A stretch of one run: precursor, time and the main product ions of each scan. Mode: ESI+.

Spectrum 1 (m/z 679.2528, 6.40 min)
123.041, 8 | 197.089, 6
209.890, 6 | 242.911, 5
247.061, 6 | 267.052, 7
332.998, 7 | 337.108, 39
338.107, 8 | 365.139, 100
366.141, 30 | 409.002, 6
461.232, 7 | 485.006, 6
486.164, 6 | 529.142, 6
545.945, 5 | 560.580, 6

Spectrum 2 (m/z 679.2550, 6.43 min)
128.062, 8 | 133.084, 9
135.050, 8 | 145.956, 9
157.031, 8 | 169.021, 9
233.082, 11 | 235.986, 10
239.923, 8 | 337.105, 71
357.882, 8 | 363.867, 9
365.135, 100 | 366.144, 17
405.194, 10 | 522.316, 9
658.312, 10 | 662.672, 9

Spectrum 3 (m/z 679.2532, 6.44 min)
119.087, 12 | 143.111, 10
172.990, 10 | 243.101, 10
243.127, 9 | 258.947, 10
272.936, 7 | 321.200, 10
337.107, 70 | 338.109, 7
346.231, 14 | 365.137, 100
366.139, 23 | 367.138, 9
412.997, 9 | 513.162, 8
640.709, 8 | 677.481, 7

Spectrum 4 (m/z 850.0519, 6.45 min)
167.041, 14 | 167.944, 17
169.031, 16 | 189.952, 16
226.863, 16 | 227.925, 16
250.913, 29 | 282.175, 17
309.884, 14 | 391.138, 15
477.704, 15 | 529.110, 16
570.907, 21 | 604.752, 19
650.191, 19 | 652.885, 17
807.988, 100 | 808.997, 33

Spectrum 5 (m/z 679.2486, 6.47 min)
87.978, 13 | 152.984, 10
179.102, 13 | 227.811, 10
267.129, 13 | 290.147, 11
337.108, 63 | 338.104, 25
339.117, 11 | 365.141, 100
366.146, 32 | 369.827, 10
383.226, 10 | 445.939, 10
487.128, 10 | 489.303, 13
502.573, 14 | 561.932, 11

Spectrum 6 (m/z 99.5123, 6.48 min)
76.935, 8 | 79.001, 39
80.980, 15 | 82.066, 20
87.004, 71 | 87.028, 22
88.004, 41 | 89.000, 41
96.011, 21 | 97.009, 100
97.933, 18 | 98.009, 22

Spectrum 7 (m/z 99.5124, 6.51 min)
78.997, 16 | 81.936, 11
82.993, 15 | 87.004, 13
88.004, 51 | 88.023, 23
88.114, 18 | 96.876, 13
97.009, 100 | 98.000, 14

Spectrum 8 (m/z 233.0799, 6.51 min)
105.033, 40 | 132.884, 12
139.011, 13 | 148.941, 14
174.082, 14 | 188.947, 13
210.127, 5 | 213.059, 9
222.795, 29 | 233.081, 100

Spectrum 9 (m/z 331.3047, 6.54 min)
101.980, 16 | 105.034, 33
106.036, 15 | 132.092, 13
149.061, 100 | 149.099, 13
150.068, 40 | 162.918, 9
187.026, 12 | 197.083, 10
201.009, 10 | 220.180, 14
229.185, 12 | 265.987, 10
275.924, 13 | 314.294, 10
329.147, 13 | 331.302, 21

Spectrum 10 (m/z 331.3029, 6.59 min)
81.071, 11 | 89.042, 9
95.016, 9 | 105.035, 19
113.029, 10 | 115.072, 9
119.089, 10 | 137.093, 9
145.098, 11 | 149.059, 100
150.064, 13 | 155.088, 9
159.971, 14 | 167.024, 11
207.129, 14 | 239.074, 9
324.139, 9 | 331.301, 13

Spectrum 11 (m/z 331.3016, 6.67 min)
75.025, 21 | 83.088, 14
85.101, 13 | 91.052, 11
99.003, 11 | 105.031, 11
110.976, 13 | 117.073, 10
149.016, 14 | 149.062, 100
165.119, 15 | 180.074, 14
183.059, 14 | 248.898, 19
251.208, 13 | 261.119, 10
289.899, 15 | 314.291, 14

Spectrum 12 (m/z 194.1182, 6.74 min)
83.931, 11 | 84.926, 12
107.047, 11 | 133.930, 15
135.045, 43 | 135.931, 14
136.042, 12 | 137.098, 9
152.931, 5 | 177.110, 21
177.162, 13 | 185.130, 22
187.959, 15 | 194.121, 100

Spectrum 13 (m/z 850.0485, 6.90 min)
102.029, 9 | 114.984, 8
148.981, 10 | 223.933, 9
248.925, 16 | 271.936, 9
302.057, 10 | 337.107, 10
382.860, 9 | 480.013, 8
563.970, 11 | 565.658, 8
607.733, 10 | 621.511, 9
674.873, 9 | 808.002, 100
808.996, 33 | 812.904, 8

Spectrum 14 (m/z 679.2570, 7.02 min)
121.010, 10 | 122.972, 10
138.017, 11 | 206.014, 10
233.007, 9 | 250.838, 12
263.005, 9 | 283.931, 10
311.847, 11 | 337.103, 47
338.086, 10 | 365.143, 100
366.143, 25 | 367.146, 10
413.826, 9 | 573.706, 15
632.884, 9 | 639.357, 13

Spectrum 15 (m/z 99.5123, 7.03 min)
78.998, 22 | 80.981, 4
84.944, 11 | 86.940, 4
87.010, 6 | 88.005, 47
89.002, 13 | 92.949, 3
97.009, 100 | 97.071, 5
98.006, 12

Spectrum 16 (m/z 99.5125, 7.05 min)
79.001, 11 | 87.001, 7
88.005, 92 | 89.002, 32
96.010, 7 | 97.009, 100
98.007, 35

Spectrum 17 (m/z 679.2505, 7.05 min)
235.782, 9 | 243.099, 8
264.277, 7 | 303.159, 10
337.104, 55 | 344.859, 7
365.133, 100 | 366.128, 7
394.819, 7 | 400.490, 8
440.196, 14 | 457.112, 8
485.236, 8 | 486.825, 9
547.006, 10 | 599.236, 8
637.327, 7 | 677.438, 7

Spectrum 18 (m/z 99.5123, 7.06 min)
77.999, 4 | 79.000, 11
79.993, 4 | 83.996, 4
88.004, 36 | 89.005, 6
97.010, 100 | 98.007, 20

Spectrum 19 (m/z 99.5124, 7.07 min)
78.998, 8 | 84.946, 4
87.003, 5 | 88.004, 63
93.003, 13 | 97.009, 100
98.006, 17

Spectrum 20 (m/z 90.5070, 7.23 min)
76.015, 21 | 84.493, 22
87.002, 7 | 88.005, 100

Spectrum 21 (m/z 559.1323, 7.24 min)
91.059, 3 | 168.957, 3
191.003, 3 | 195.176, 3
209.021, 5 | 225.063, 7
268.005, 4 | 268.992, 4
281.062, 3 | 282.261, 3
287.005, 4 | 299.058, 4
301.064, 3 | 356.073, 3
357.065, 11 | 358.066, 3
373.103, 9 | 559.134, 100

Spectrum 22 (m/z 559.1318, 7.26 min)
194.959, 4 | 209.020, 3
223.065, 5 | 225.046, 16
226.048, 6 | 227.040, 16
230.994, 4 | 268.979, 4
269.984, 4 | 287.009, 8
299.065, 5 | 301.061, 7
337.107, 3 | 357.069, 7
373.103, 5 | 374.096, 8
456.724, 3 | 559.134, 100

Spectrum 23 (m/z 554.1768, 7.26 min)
179.000, 15 | 191.002, 26
207.033, 35 | 223.064, 50
225.045, 100 | 226.053, 15
227.030, 15 | 248.991, 18
267.000, 28 | 268.994, 17
281.049, 26 | 285.011, 30
297.081, 18 | 299.062, 61
300.064, 15 | 355.074, 42
356.069, 21 | 371.101, 48

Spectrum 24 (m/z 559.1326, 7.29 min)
223.066, 3 | 224.062, 2
225.063, 2 | 231.114, 2
267.017, 3 | 269.000, 2
280.840, 2 | 283.042, 2
298.081, 2 | 299.064, 2
300.062, 2 | 301.057, 3
357.073, 5 | 372.104, 3
373.107, 4 | 374.102, 4
375.100, 2 | 559.133, 100

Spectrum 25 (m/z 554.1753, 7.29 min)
91.057, 11 | 95.010, 21
191.002, 15 | 223.066, 62
224.073, 13 | 225.044, 81
226.045, 24 | 265.027, 15
266.999, 24 | 281.055, 14
285.011, 12 | 299.064, 40
300.064, 14 | 355.071, 100
356.066, 12 | 357.071, 20
371.105, 41 | 372.105, 15

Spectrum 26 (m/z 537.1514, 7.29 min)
91.057, 12 | 191.003, 28
209.008, 13 | 223.067, 37
225.046, 69 | 226.045, 43
228.025, 11 | 251.050, 12
266.998, 41 | 281.052, 22
285.012, 30 | 299.062, 33
307.103, 11 | 355.069, 100
356.073, 24 | 357.068, 31
371.102, 27 | 373.101, 11

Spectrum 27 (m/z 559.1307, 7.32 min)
89.059, 10 | 115.075, 9
139.076, 12 | 155.104, 10
164.921, 10 | 211.139, 15
225.067, 15 | 226.042, 8
254.037, 10 | 268.262, 7
329.203, 9 | 331.901, 10
406.991, 10 | 491.691, 9
499.934, 8 | 515.354, 14
520.690, 8 | 559.135, 100

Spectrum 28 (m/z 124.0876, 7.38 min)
78.034, 8 | 98.962, 10
112.039, 15 | 124.087, 100

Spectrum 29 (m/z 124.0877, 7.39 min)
84.935, 5 | 96.078, 10
98.007, 12 | 115.965, 10
116.973, 24 | 124.089, 100

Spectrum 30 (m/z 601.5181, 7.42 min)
133.086, 11 | 155.989, 14
195.106, 20 | 221.135, 10
244.843, 8 | 319.261, 11
337.107, 11 | 340.103, 14
388.781, 10 | 393.884, 11
394.749, 11 | 413.148, 12
474.945, 12 | 478.215, 8
481.253, 14 | 550.671, 13
561.584, 14 | 601.514, 100

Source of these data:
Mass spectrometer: maXis
Run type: blank
Title: CMI - UVA Fecal Metabolomics 10.11.2018
Repository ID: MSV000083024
